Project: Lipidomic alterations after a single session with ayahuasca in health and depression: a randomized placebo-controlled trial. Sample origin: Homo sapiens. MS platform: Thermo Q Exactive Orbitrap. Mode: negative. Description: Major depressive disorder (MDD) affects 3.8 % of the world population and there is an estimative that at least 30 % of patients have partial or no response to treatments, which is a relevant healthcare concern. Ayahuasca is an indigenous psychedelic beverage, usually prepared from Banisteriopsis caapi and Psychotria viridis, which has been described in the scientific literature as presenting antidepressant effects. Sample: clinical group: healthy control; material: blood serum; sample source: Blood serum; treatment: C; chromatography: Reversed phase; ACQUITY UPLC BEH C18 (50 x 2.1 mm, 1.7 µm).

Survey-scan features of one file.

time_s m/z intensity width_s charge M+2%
575 137.0274 4.7e5 9 - -
575 169.9288 3.5e5 57 - -
575 628.3441 3.0e5 5 - -
575 818.5914 2.1e5 6 - -
575 216.9175 1.9e5 40 - -
575 845.6111 1.8e5 9 - -
575 126.9051 1.6e5 32 - -
575 442.9798 1.6e5 30 - -
575 227.1289 1.6e5 15 - -
575 331.1763 1.5e5 28 - -
575 276.9313 1.5e5 13 - -
575 364.8893 1.5e5 19 - -
575 816.5762 1.5e5 23 - -
575 213.0156 1.3e5 14 - -
575 375.2937 1.3e5 5 - -
575 614.9845 1.2e5 20 - -
575 461.2397 1.1e5 7 - -
576 279.9180 5.1e5 3 - -
576 360.0170 1.9e5 58 - -
576 515.2815 1.7e5 6 - -
576 341.1963 1.6e5 9 - -
576 673.3475 1.4e5 16 - -
576 221.9994 1.4e5 17 - -
576 245.1032 1.3e5 12 - -
576 471.2820 1.4e5 9 - -
576 428.9153 1.3e5 9 - -
576 182.9885 9.4e4 11 - -
576 171.0199 8.6e4 4 - -
577 843.6584 1.5e5 9 - -
577 361.1869 1.5e5 14 - -
577 377.0038 1.4e5 12 - -
577 644.3572 1.3e5 15 - -
577 562.2893 1.3e5 17 - -
577 229.1080 1.3e5 11 - -
577 204.0264 1.2e5 18 - -
577 828.2819 1.1e5 6 - -
577 364.9858 8.2e4 7 - -
578 162.0196 1.7e5 41 - -
578 125.0971 1.7e5 34 - -
578 134.8652 1.5e5 33 - -
578 174.9924 1.5e5 32 - -
578 243.1600 1.3e5 12 - -
578 465.5717 1.2e5 10 - -
578 209.0044 1.2e5 23 - -
578 403.1970 1.2e5 20 - -
578 224.0233 1.2e5 14 - -
579 217.0139 4.0e5 27 - -
579 224.9929 1.5e5 23 - -
579 113.0608 1.4e5 7 - -
579 231.0873 1.0e5 9 - -
579 213.1134 9.1e4 7 - -
579 283.1917 1.5e5 3 - -
579 127.0400 1.3e5 6 - -
579 465.0362 1.2e5 6 - -
580 495.3437 1.6e5 4 - -
580 216.9883 1.6e5 10 - -
580 357.1920 1.5e5 30 - -
580 371.2075 1.4e5 13 - -
580 209.0671 1.1e5 14 - -
581 196.9943 1.1e5 9 - -
581 621.0020 9.9e4 8 - -
582 156.9984 2.0e5 40 - -
582 131.0713 9.7e4 8 - -
582 387.3299 1.6e5 25 - -
582 379.2518 1.2e5 7 - -
582 194.9281 1.1e5 16 - -
582 267.2331 1.0e5 7 - -
582 173.0819 9.8e4 9 - -
582 487.2904 9.1e4 6 - -
582 375.2935 8.7e4 6 - -
582 661.3475 7.8e4 4 - -
583 202.0294 2.2e5 13 - -
583 245.9969 1.5e5 9 - -
583 301.1656 1.5e5 15 - -
583 180.0666 1.3e5 36 - -
583 532.9814 1.1e5 11 - -
583 341.1961 1.0e5 6 - -
583 379.0545 8.7e4 6 - -
583 363.0425 8.5e4 4 - -
584 159.1026 1.3e5 21 - -
584 748.3324 1.2e5 15 - -
584 469.3118 1.1e5 7 - -
584 282.2523 8.2e4 11 - -
585 428.9151 8.7e4 5 - -
585 298.2467 8.7e4 11 - -
585 313.9311 3.0e5 16 - -
585 173.1182 1.6e5 22 - -
585 268.9016 1.1e5 10 - -
585 183.0048 1.1e5 4 - -
586 448.9968 1.2e5 15 - -
586 419.2287 1.0e5 4 - -
586 301.1296 1.0e5 7 - -
587 353.3426 2.2e5 41 - -
587 378.9851 1.4e5 13 - -
587 478.9849 1.0e5 4 - -
587 486.3102 1.3e5 6 - -
587 221.0666 1.2e5 16 - -
587 314.9156 1.2e5 12 - -
587 241.1808 1.1e5 9 - -
587 371.2080 9.1e4 4 - -
588 394.9813 1.8e5 27 - -
588 242.1763 1.8e5 31 - -
588 293.8915 1.7e5 10 - -
588 673.3486 1.6e5 10 - -
588 127.0400 1.2e5 12 - -
588 429.2126 9.9e4 12 - -
588 229.1444 9.8e4 9 - -
589 196.9942 1.5e5 8 - -
589 361.2231 1.3e5 6 - -
589 817.6441 1.3e5 12 - -
589 216.0046 1.1e5 5 - -
589 156.0050 9.9e4 11 - -
590 686.5689 1.8e5 34 - -
590 661.3477 1.0e5 5 - -
590 418.3250 9.9e4 8 - -
590 200.1738 1.6e5 11 - -
590 215.1289 1.4e5 20 - -
590 122.0329 1.3e5 24 - -
590 331.1763 1.3e5 4 - -
590 461.2399 9.7e4 8 - -
591 512.3288 1.4e5 12 - -
591 283.1917 1.4e5 10 - -
591 148.9701 1.1e5 22 - -
592 101.0608 1.6e5 44 - -
592 255.9488 1.5e5 39 - -
592 375.2935 1.5e5 4 - -
592 269.0132 1.1e5 8 - -
592 312.8991 9.3e4 9 - -
593 369.3011 1.5e5 28 - -
593 173.0818 1.3e5 15 - -
593 245.1030 1.3e5 11 - -
593 276.9430 1.2e5 10 - -
593 415.1976 9.0e4 8 - -
593 227.0926 1.8e5 6 - -
593 733.5505 1.7e5 17 - -
593 225.1134 1.3e5 20 - -
593 487.4006 1.3e5 4 - -
593 213.0154 1.2e5 14 - -
593 387.3299 1.1e5 10 - -
593 221.9993 1.0e5 11 - -
593 490.2508 1.0e5 10 - -
593 619.5672 9.6e4 4 - -
593 299.1866 9.0e4 8 - -
594 256.9460 1.6e5 36 - -
594 209.9691 1.5e5 40 - -
594 243.1602 1.3e5 9 - -
594 113.0608 1.2e5 15 - -
594 389.1818 1.2e5 26 - -
594 229.0447 1.1e5 21 - -
594 327.1451 1.1e5 6 - -
595 843.6591 1.4e5 18 - -
595 268.9015 1.1e5 6 - -
595 584.3836 2.4e5 12 - -
595 343.1762 1.2e5 8 - -
596 229.1079 1.3e5 16 - -
596 100.9336 9.4e4 6 - -
597 328.9591 1.7e5 35 - -
597 866.5914 1.6e5 21 - -
597 363.0426 1.4e5 14 - -
597 346.8786 9.3e4 4 - -
598 173.0454 1.1e5 12 - -
598 137.0275 5.1e5 15 - -
598 779.5904 1.8e5 6 - -
598 155.1077 1.7e5 11 - -
598 357.1921 1.7e5 8 - -
598 818.5912 1.5e5 8 - -
598 642.2639 1.3e5 12 - -
598 275.0264 1.3e5 4 - -
598 255.1239 1.2e5 10 - -
598 825.3081 1.2e5 8 - -
599 664.3812 2.3e5 12 - -
599 558.3017 1.4e5 16 - -
599 209.0672 1.2e5 10 - -
599 723.2860 1.2e5 9 - -
599 550.8403 1.2e5 6 - -
599 390.2945 1.2e5 8 - -
599 465.5751 1.0e5 20 - -
600 653.5838 2.3e5 11 - -
600 157.0505 1.4e5 31 - -
600 275.1503 1.2e5 5 - -
600 248.0800 1.1e5 7 - -
600 173.1183 1.0e5 5 - -
601 403.1974 1.3e5 8 - -
601 330.9470 9.6e4 7 - -
601 457.9988 1.6e5 48 - -
601 843.5873 1.5e5 13 - -
601 287.9117 1.4e5 26 - -
601 869.6103 1.3e5 25 - -
601 291.0077 1.2e5 4 - -
602 203.9827 1.5e5 37 - -
602 213.0154 1.3e5 8 - -
602 742.3359 1.1e5 12 - -
603 778.5875 2.2e5 66 - -
603 922.5793 2.4e5 12 - -
603 200.1737 1.3e5 8 - -
603 826.5609 1.1e5 12 - -
604 234.1581 1.5e5 7 - -
605 648.3249 2.0e5 4 - -
605 271.2281 1.7e5 44 - -
606 346.8788 1.2e5 4 - -
606 387.3301 1.2e5 7 - -
606 137.0274 4.5e5 4 - -
606 199.1340 1.8e5 74 - -
606 364.8892 1.5e5 15 - -
607 549.5254 4.9e5 30 1 -
607 621.3025 4.2e5 11 - -
607 767.2869 4.0e5 12 - -
607 681.3022 3.4e5 5 - -
607 437.0258 3.0e5 57 - -
607 387.2027 2.8e5 32 - -
607 361.1871 2.3e5 12 - -
607 401.2182 2.2e5 31 - -
607 563.2844 2.0e5 30 - -
607 241.1446 1.8e5 29 - -
607 713.3021 1.7e5 5 - -
607 201.0769 1.7e5 27 - -
607 537.6767 1.6e5 15 - -
607 299.1866 1.6e5 6 - -
607 379.0551 1.1e5 6 - -
608 229.0381 5.0e5 136 - -
608 510.3557 4.0e5 16 - -
608 378.0588 3.2e5 14 - -
608 377.0038 2.6e5 21 - -
608 329.1608 2.5e5 20 - -
608 113.0609 2.0e5 12 - -
608 259.1553 1.9e5 60 - -
608 285.2074 1.8e5 9 - -
608 363.0427 1.7e5 8 - -
608 509.3158 1.6e5 14 - -
608 243.1602 1.6e5 11 - -
609 447.3336 4.4e5 17 1 -
609 409.4052 3.0e5 26 - -
609 621.5824 2.3e5 17 - -
609 403.1975 2.2e5 6 - -
609 461.2398 1.9e5 9 - -
609 403.2338 1.8e5 6 - -
609 375.1660 1.8e5 20 - -
609 611.3663 1.8e5 4 - -
609 146.0247 1.7e5 47 - -
609 327.2542 1.7e5 9 - -
609 537.4017 1.6e5 7 - -
609 227.1291 1.5e5 14 - -
609 380.0328 4.4e5 25 - -
609 486.3105 2.2e5 14 - -
609 825.3081 2.2e5 10 1 -
609 283.1917 2.2e5 13 - -
609 343.1762 2.0e5 8 - -
609 879.2790 2.0e5 6 - -
609 415.1976 1.8e5 7 - -
609 345.2284 1.8e5 6 - -
609 245.1032 1.7e5 17 - -
609 445.2438 1.6e5 10 - -
609 363.2028 1.5e5 7 - -
610 561.3260 4.3e5 14 1 -
610 804.2630 3.5e5 7 1 -
610 828.2825 2.9e5 9 - -
610 829.2839 2.9e5 7 1 -
610 744.2959 2.2e5 16 - -
610 271.1190 2.2e5 20 - -
610 239.1289 2.0e5 17 - -
610 280.9743 1.9e5 13 - -
610 487.2905 1.8e5 7 - -
610 317.1970 1.8e5 18 - -
610 227.1654 1.7e5 20 - -
610 361.2236 1.6e5 9 - -
611 355.0107 4.0e5 56 - -
611 301.1660 2.8e5 13 - -
611 300.0808 2.5e5 20 - -
611 651.2465 1.9e5 5 - -
611 819.3129 1.8e5 12 - -
611 547.2617 1.6e5 8 - -
611 300.2627 1.5e5 52 - -
611 354.0137 1.9e5 31 - -
611 619.3507 1.8e5 15 - -
611 371.1711 1.6e5 15 - -
611 156.9985 1.6e5 5 - -
611 399.2390 1.3e5 6 - -
611 347.1710 1.2e5 5 - -
611 621.0026 1.2e5 4 - -
612 141.0111 3.1e5 12 - -
612 512.3281 2.0e5 16 - -
612 415.2339 1.7e5 38 - -
612 465.5727 1.4e5 6 - -
613 485.3065 5.0e5 30 - -
613 484.3129 4.4e5 25 - -
613 389.0767 3.6e5 27 - -
613 157.0506 1.6e5 5 - -
613 459.2609 1.6e5 6 - -
613 216.0044 1.5e5 12 - -
614 217.0127 4.1e5 62 - -
614 361.1871 1.5e5 5 - -
614 167.9317 4.6e5 22 - -
615 211.1340 2.4e5 19 - -
615 437.2763 1.8e5 27 - -
615 375.1665 1.8e5 7 - -
616 922.5791 2.6e5 12 - -
616 333.1556 2.0e5 7 - -
616 492.9622 1.7e5 4 - -
616 234.1581 1.5e5 10 - -
616 112.9824 1.5e5 4 - -
617 423.4210 4.4e5 15 - -
617 217.1082 2.0e5 36 - -
617 364.8893 1.9e5 8 - -
617 490.2509 1.9e5 12 - -
617 870.6166 2.5e5 17 - -
617 449.0984 2.4e5 25 - -
617 287.9117 2.2e5 29 - -
617 259.1188 2.1e5 20 - -
617 276.9314 1.9e5 20 - -
617 328.8849 1.5e5 5 - -
618 178.1238 2.3e5 26 - -
618 156.9984 2.2e5 5 - -
619 228.0454 3.0e5 14 - -
619 200.9451 2.6e5 22 - -
619 168.0197 2.3e5 25 - -
619 393.2677 2.3e5 12 - -
619 144.1110 2.1e5 15 - -
619 717.3385 1.8e5 4 - -
619 294.8885 4.0e5 33 - -
619 269.0133 2.4e5 21 - -
619 202.9970 2.2e5 20 - -
619 445.2436 1.4e5 4 - -
620 474.8540 4.8e5 39 - -
620 213.0257 3.8e5 106 - -
620 950.6107 3.1e5 22 - -
620 334.9388 1.9e5 5 - -
620 334.9930 1.7e5 11 - -
620 203.9827 1.6e5 6 - -
620 201.0769 1.3e5 4 - -
621 332.8841 3.2e5 29 - -
621 353.9297 2.2e5 9 - -
621 242.2207 2.1e5 19 - -
622 472.9171 3.2e5 44 - -
622 301.0778 2.2e5 37 - -
622 331.1763 2.2e5 10 - -
622 769.3663 1.8e5 9 - -
622 375.8944 3.8e5 37 - -
622 336.9519 2.9e5 41 - -
622 770.3144 2.9e5 8 - -
622 135.0452 2.2e5 37 - -
622 667.3179 1.7e5 6 - -
623 293.8913 4.7e5 34 - -
623 155.9469 4.6e5 47 - -
623 689.5576 3.9e5 50 - -
623 407.2829 2.4e5 14 - -
623 435.8610 1.8e5 8 - -
624 314.9806 3.8e5 37 - -
624 285.0262 3.1e5 42 - -
624 769.3171 3.0e5 20 - -
624 973.7846 2.7e5 3 - -
624 507.4784 2.4e5 23 - -
624 490.8191 2.4e5 8 - -
624 199.0977 2.1e5 33 - -
624 330.9471 2.0e5 14 - -
624 345.1556 1.9e5 30 - -
624 257.0520 1.6e5 7 - -
624 537.3126 3.9e5 22 - -
624 969.8277 3.0e5 6 - -
624 369.3012 2.8e5 18 - -
625 453.2894 5.0e5 29 - -
625 759.5659 3.0e5 21 - -
625 592.9213 2.3e5 8 - -
625 301.0107 2.2e5 14 - -
625 825.3073 2.2e5 11 - -
625 476.9080 2.1e5 9 - -
625 437.2766 2.0e5 8 - -
625 386.9828 1.9e5 4 - -
625 275.9714 1.6e5 6 - -
626 256.9461 4.8e5 20 - -
626 766.2880 4.2e5 19 - -
626 711.3428 3.9e5 11 - -
626 304.9643 3.1e5 37 - -
626 819.3128 2.8e5 12 1 -
626 216.9183 2.4e5 38 - -
626 469.3114 2.3e5 27 - -
626 686.5690 2.1e5 7 - -
626 537.0163 2.0e5 20 - -
626 146.0247 1.8e5 5 - -
627 643.3557 4.7e5 34 1 -
627 141.0111 4.1e5 18 - -
627 375.2939 2.7e5 24 - -
627 661.6140 2.5e5 7 - -
627 766.3431 2.4e5 26 - -
627 465.4308 2.4e5 24 - -
627 239.1287 2.1e5 4 - -
627 354.9256 2.0e5 6 - -
627 593.3181 4.0e5 19 - -
627 268.9016 3.0e5 22 - -
627 101.0608 2.6e5 15 - -
627 828.2820 2.5e5 10 - -
627 494.8280 2.4e5 15 - -
627 334.9386 2.4e5 4 - -
627 512.8558 2.3e5 16 - -
627 157.0505 2.1e5 16 - -
627 252.9787 2.0e5 13 - -
627 397.9313 1.9e5 9 - -
627 465.0410 1.8e5 9 - -
628 556.8572 3.3e5 30 - -
628 695.6301 3.3e5 6 - -
628 151.0400 2.4e5 8 - -
